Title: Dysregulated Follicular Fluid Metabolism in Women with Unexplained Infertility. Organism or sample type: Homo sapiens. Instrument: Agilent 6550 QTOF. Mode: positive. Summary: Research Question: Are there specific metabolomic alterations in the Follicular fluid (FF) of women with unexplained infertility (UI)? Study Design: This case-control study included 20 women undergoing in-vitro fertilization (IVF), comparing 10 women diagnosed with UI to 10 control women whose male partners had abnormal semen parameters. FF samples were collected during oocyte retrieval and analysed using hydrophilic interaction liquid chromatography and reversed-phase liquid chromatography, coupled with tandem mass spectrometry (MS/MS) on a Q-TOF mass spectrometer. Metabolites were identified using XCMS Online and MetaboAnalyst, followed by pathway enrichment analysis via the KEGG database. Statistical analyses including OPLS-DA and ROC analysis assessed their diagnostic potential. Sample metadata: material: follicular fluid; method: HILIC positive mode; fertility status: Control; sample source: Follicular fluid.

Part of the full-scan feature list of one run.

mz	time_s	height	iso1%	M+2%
486.286	785	1.7e3	-	-
430.122	785	1.6e3	-	-
162.054	789	9.5e3	-	-
118.000	789	2.8e3	-	-
261.089	789	2.1e3	-	-
244.118	789	1.9e3	-	-
389.146	789	1.6e3	-	-
202.082	792	3.4e3	-	-
264.104	792	3.2e3	-	-
396.225	792	3.1e3	-	-
114.064	792	2.1e3	-	-
461.237	792	1.9e3	-	-
219.101	796	3.3e3	-	-
441.241	796	2.2e3	-	-
229.163	796	2.0e3	-	-
317.190	796	1.7e3	-	-
248.109	800	2.7e3	-	-
312.163	800	2.5e3	-	-
206.137	800	2.1e3	-	-
118.030	800	2.0e3	-	-
217.048	803	7.1e3	-	-
407.155	803	3.2e3	-	-
194.083	803	3.0e3	-	-
252.099	803	1.9e3	-	-
175.115	803	1.8e3	-	-
579.311	807	2.2e3	-	-
455.266	807	2.2e3	-	-
370.184	814	2.6e3	-	-
388.247	814	2.5e3	-	-
238.125	814	2.0e3	-	-
120.081	814	2.0e3	-	-
188.137	814	1.7e3	-	-
277.111	818	5.2e3	-	-
440.220	818	3.9e3	-	-
146.080	818	2.7e3	-	-
154.048	818	2.4e3	-	-
486.286	818	1.8e3	-	-
420.230	818	1.8e3	-	-
333.178	821	2.8e3	-	-
268.104	825	4.8e3	-	-
146.088	825	4.2e3	-	-
179.070	825	2.7e3	-	-
526.300	825	1.5e3	-	-
217.088	829	4.4e3	-	-
364.152	829	2.5e3	-	-
200.072	829	2.3e3	-	-
449.203	829	2.3e3	-	-
264.085	829	2.3e3	-	-
345.164	829	1.8e3	-	-
273.088	832	4.7e3	-	-
325.142	832	4.2e3	-	-
176.099	832	2.9e3	-	-
564.352	832	1.8e3	-	-
206.098	832	1.8e3	-	-
681.356	832	1.8e3	-	-
148.044	832	1.7e3	-	-
554.326	832	1.6e3	-	-
319.130	836	5.0e3	-	-
344.127	836	3.8e3	-	-
290.071	836	3.3e3	-	-
606.323	836	2.1e3	-	-
363.100	836	1.8e3	-	-
313.035	840	7.5e3	-	-
410.212	840	4.8e3	-	-
144.064	840	3.9e3	-	-
260.095	840	3.5e3	-	-
273.124	840	2.0e3	-	-
265.048	840	1.9e3	-	-
552.283	840	1.8e3	-	-
150.054	840	1.8e3	-	-
126.055	840	1.7e3	-	-
261.058	843	3.9e3	-	-
113.004	843	3.7e3	-	-
244.119	843	2.1e3	-	-
270.189	843	1.8e3	-	-
193.069	847	1.7e3	-	-
253.146	851	4.4e3	-	-
380.251	851	2.4e3	-	-
318.100	851	1.9e3	-	-
253.161	854	3.4e3	-	-
215.002	854	2.1e3	-	-
292.099	857	2.1e3	-	-
310.108	857	1.8e3	-	-
231.078	857	1.7e3	-	-
238.128	861	1.9e3	-	-
175.076	861	1.8e3	-	-
334.140	865	3.5e3	-	-
193.052	865	1.9e3	-	-
121.074	865	1.9e3	-	-
481.278	865	1.9e3	-	-
275.033	865	1.9e3	-	-
442.249	865	1.7e3	-	-
383.196	865	1.7e3	-	-
219.095	868	5.6e3	-	-
305.145	868	3.0e3	-	-
420.230	868	1.7e3	-	-
125.069	868	1.7e3	-	-
293.114	872	3.6e3	-	-
579.312	872	2.3e3	-	-
102.054	875	8.1e3	-	-
360.155	875	8.0e3	-	-
481.249	875	3.6e3	-	-
567.282	875	3.3e3	-	-
195.057	875	1.8e3	-	-
316.193	875	1.7e3	-	-
100.111	875	1.6e3	-	-
349.211	878	3.8e3	-	-
410.213	882	4.8e3	-	-
104.015	882	4.0e3	-	-
331.091	882	2.5e3	-	-
188.137	882	2.2e3	-	-
302.185	882	1.8e3	-	-
264.100	886	3.5e3	-	-
176.099	886	2.7e3	-	-
507.286	886	2.5e3	-	-
463.236	886	2.5e3	-	-
278.105	886	2.4e3	-	-
551.314	886	2.3e3	-	-
123.009	886	2.2e3	-	-
485.282	886	1.9e3	-	-
206.136	886	1.7e3	-	-
141.100	886	1.6e3	-	-
526.301	886	1.5e3	-	-
367.168	889	6.9e3	-	-
307.130	889	3.9e3	-	-
129.035	889	3.7e3	-	-
145.030	889	3.3e3	-	-
229.163	889	1.8e3	-	-
163.041	893	7.4e3	-	-
349.111	893	4.1e3	-	-
495.289	893	3.0e3	-	-
412.254	893	2.3e3	-	-
332.125	893	2.1e3	-	-
387.168	893	2.0e3	-	-
179.055	896	3.9e3	-	-
544.292	896	2.0e3	-	-
114.090	900	4.6e3	-	-
111.010	900	4.0e3	-	-
179.058	900	3.8e3	-	-
245.093	900	3.0e3	-	-
436.225	900	2.7e3	-	-
316.200	900	1.9e3	-	-
564.352	900	1.7e3	-	-
216.131	900	1.6e3	-	-
138.026	904	6.3e3	-	-
134.026	904	5.2e3	-	-
549.287	904	3.0e3	-	-
248.107	904	2.2e3	-	-
566.326	904	2.0e3	-	-
296.170	904	1.6e3	-	-
340.154	907	2.8e3	-	-
566.299	907	2.5e3	-	-
430.121	907	2.0e3	-	-
381.184	910	6.1e3	-	-
238.109	910	3.4e3	-	-
582.322	910	2.6e3	-	-
477.281	910	1.9e3	-	-
578.326	910	1.8e3	-	-
410.212	914	5.0e3	-	-
139.023	914	3.4e3	-	-
449.246	914	2.5e3	-	-
384.229	914	2.1e3	-	-
552.288	914	1.9e3	-	-
258.276	914	1.7e3	-	-
119.015	918	8.9e3	-	-
219.085	918	4.0e3	-	-
395.196	918	3.5e3	-	-
396.221	918	3.1e3	-	-
509.273	918	2.3e3	-	-
376.225	918	2.1e3	-	-
270.190	918	1.8e3	-	-
277.111	921	5.2e3	-	-
290.119	921	3.8e3	-	-
325.182	921	3.1e3	-	-
438.268	921	2.7e3	-	-
441.239	921	2.5e3	-	-
358.141	921	2.4e3	-	-
554.297	921	1.9e3	-	-
497.304	921	1.7e3	-	-
147.046	925	9.1e3	-	-
173.061	925	5.6e3	-	-
480.277	925	2.7e3	-	-
239.111	925	2.5e3	-	-
483.290	925	2.3e3	-	-
399.205	925	2.2e3	-	-
580.334	925	2.1e3	-	-
254.103	929	8.0e3	-	-
460.235	929	3.6e3	-	-
427.207	929	2.5e3	-	-
238.125	929	2.3e3	-	-
388.244	929	2.0e3	-	-
121.010	929	1.9e3	-	-
681.356	929	1.8e3	-	-
226.177	929	1.7e3	-	-
460.260	932	2.5e3	-	-
233.118	932	2.4e3	-	-
184.063	932	2.1e3	-	-
111.079	932	2.1e3	-	-
550.122	932	1.7e3	-	-
291.133	936	6.3e3	-	-
115.019	936	5.1e3	-	-
477.190	936	3.0e3	-	-
158.061	936	2.9e3	-	-
193.069	936	2.1e3	-	-
418.174	936	1.9e3	-	-
577.298	936	1.6e3	-	-
295.164	939	4.7e3	-	-
324.159	939	4.7e3	-	-
567.283	939	3.2e3	-	-
455.264	939	2.3e3	-	-
156.960	939	2.2e3	-	-
389.146	939	2.1e3	-	-
488.248	939	1.9e3	-	-
161.090	939	1.7e3	-	-
103.020	943	4.1e3	-	-
381.213	943	4.0e3	-	-
508.240	943	4.0e3	-	-
291.095	943	3.0e3	-	-
474.240	943	2.8e3	-	-
261.124	943	2.7e3	-	-
446.249	943	2.5e3	-	-
596.336	943	2.3e3	-	-
561.301	943	1.9e3	-	-
330.145	946	9.5e3	31	-
315.025	946	7.7e3	-	-
370.201	946	2.5e3	-	-
566.326	946	2.2e3	-	-
231.078	946	1.7e3	-	-
252.090	946	1.6e3	-	-
267.126	950	4.6e3	-	-
179.056	950	3.9e3	-	-
488.213	950	2.3e3	-	-
420.228	950	1.6e3	-	-
465.238	953	4.1e3	-	-
233.082	953	4.0e3	-	-
401.182	953	3.8e3	-	-
460.246	953	3.2e3	-	-
567.277	953	3.2e3	-	-
396.182	953	2.2e3	-	-
341.219	953	2.2e3	-	-
405.176	953	2.2e3	-	-
593.310	953	2.0e3	-	-
195.057	953	1.9e3	-	-
608.083	953	1.8e3	-	-
424.252	957	3.3e3	-	-
219.101	957	3.2e3	-	-
536.283	957	1.8e3	-	-
372.156	957	1.7e3	-	-
192.074	960	5.0e3	-	-
141.035	960	4.4e3	-	-
253.146	960	4.0e3	-	-
462.268	960	3.0e3	-	-
412.224	960	3.0e3	-	-
302.185	960	2.1e3	-	-
476.214	960	1.9e3	-	-
257.093	960	1.8e3	-	-
205.069	964	8.8e3	-	-
104.999	964	4.4e3	-	-
328.168	964	2.4e3	-	-
255.103	964	2.1e3	-	-
269.157	964	2.1e3	-	-
193.051	964	2.1e3	-	-
215.002	964	1.9e3	-	-
251.033	967	8.2e3	-	-
309.180	967	6.9e3	-	-
394.202	967	5.4e3	-	-
253.161	967	3.3e3	-	-
341.190	967	2.5e3	-	-
332.125	967	2.0e3	-	-
202.178	967	1.9e3	-	-
210.093	967	1.9e3	-	-
497.244	971	2.7e3	-	-
538.302	971	2.3e3	-	-
415.161	971	2.0e3	-	-
316.196	971	1.9e3	-	-
522.259	974	3.9e3	-	-
467.262	974	2.9e3	-	-
370.218	974	2.3e3	-	-
502.225	974	2.0e3	-	-
240.088	978	3.8e3	-	-
367.201	978	3.6e3	-	-
493.246	982	2.7e3	-	-
581.293	982	2.4e3	-	-
370.184	985	2.4e3	-	-
567.308	985	2.0e3	-	-
383.196	985	1.9e3	-	-
429.118	989	7.7e3	-	-
202.215	989	2.9e3	-	-
244.224	989	2.5e3	-	-
232.074	992	8.8e3	-	-
516.385	992	7.1e3	-	-
379.234	992	6.9e3	-	-
608.266	992	5.1e3	-	-
300.287	992	4.4e3	-	-
486.287	992	4.3e3	-	-
607.259	992	4.3e3	-	-
339.161	992	3.8e3	-	-
288.251	992	2.5e3	-	-
272.256	995	8.9e3	-	-
372.343	995	8.0e3	-	-
251.084	995	7.3e3	-	-
356.349	995	6.8e3	-	-
291.192	995	5.5e3	-	-
254.245	995	4.4e3	-	-
433.238	995	3.3e3	-	-
318.297	995	2.9e3	-	-
396.217	995	2.5e3	-	-
444.244	995	2.4e3	-	-
384.343	999	7.9e3	-	-
167.033	999	6.9e3	-	-
312.359	999	5.5e3	-	-
263.074	999	4.4e3	-	-
314.338	999	4.3e3	-	-
549.408	999	3.0e3	-	-
511.336	1003	8.5e3	-	-
263.881	1003	3.4e3	-	-
327.250	1006	9.0e3	-	-
386.044	1006	6.5e3	-	-
307.185	1006	2.9e3	-	-
300.198	1006	2.5e3	-	-
749.508	1010	6.2e3	53	-
553.383	1010	4.5e3	-	-
134.070	1010	3.1e3	-	-
271.101	1010	2.6e3	-	-
599.384	1010	2.6e3	-	-
545.281	1010	2.5e3	-	-
808.576	1014	9.3e3	-	-
794.597	1014	5.7e3	-	-
591.416	1014	5.7e3	-	-
502.671	1014	5.3e3	79	-
500.265	1014	4.0e3	-	-
551.319	1017	4.0e3	-	-
796.613	1017	3.9e3	-	-
257.022	1017	3.5e3	-	-
281.292	1017	3.3e3	-	-
607.385	1021	9.4e3	-	-
241.201	1021	8.0e3	-	-
296.211	1021	8.0e3	32	-
799.661	1021	7.7e3	53	-
773.645	1021	7.2e3	-	-
411.107	1021	5.5e3	-	-
495.264	1021	5.0e3	-	-
685.429	1021	5.0e3	-	-
383.316	1021	4.6e3	-	-
251.079	1021	3.8e3	-	-
310.308	1021	3.7e3	-	-
623.613	1021	3.5e3	-	-
337.006	1021	3.2e3	-	-
456.241	1021	3.0e3	-	-
229.098	1021	2.6e3	-	-
226.178	1024	8.3e3	26	-
188.090	1024	5.4e3	-	-
809.644	1024	2.9e3	-	-
474.236	1024	2.7e3	-	-
295.164	1027	3.9e3	-	-
265.001	1027	2.8e3	-	-
568.563	1027	2.7e3	-	-
494.561	1031	7.3e3	36	-
508.540	1031	4.9e3	-	-
254.142	1031	4.1e3	-	-
348.192	1031	3.4e3	-	-
200.093	1031	2.9e3	-	-
550.623	1031	2.9e3	-	-
505.273	1031	2.9e3	-	-
463.237	1031	2.7e3	-	-
355.016	1035	7.4e3	-	-
243.180	1035	6.3e3	-	-
469.131	1035	6.1e3	-	-
536.571	1035	5.9e3	-	-
714.587	1035	4.9e3	-	-
347.139	1035	4.1e3	-	-
700.568	1035	3.9e3	-	-
485.354	1035	3.8e3	-	-
837.674	1035	3.7e3	-	-
244.110	1035	3.3e3	-	-
600.353	1035	3.0e3	-	-
264.104	1035	2.9e3	-	-
447.224	1035	2.8e3	-	-
164.928	1035	2.7e3	-	-
515.316	1038	9.2e3	35	-
756.627	1038	7.7e3	-	-
293.150	1038	7.5e3	-	-
471.088	1038	5.2e3	-	-
439.374	1038	4.9e3	-	-
742.615	1038	4.1e3	-	-
475.290	1038	4.0e3	-	-
376.186	1038	3.9e3	-	-
363.173	1038	3.1e3	-	-
411.343	1038	2.8e3	-	-
449.241	1038	2.4e3	-	-
323.195	1038	2.4e3	-	-
467.404	1042	5.1e3	-	-
675.170	1042	4.8e3	-	-
408.197	1042	4.6e3	-	-
596.393	1042	3.8e3	-	-
829.705	1042	3.7e3	-	-
568.362	1042	3.2e3	-	-
764.668	1046	8.8e3	53	-
752.667	1046	7.6e3	-	-
790.682	1046	6.3e3	-	-
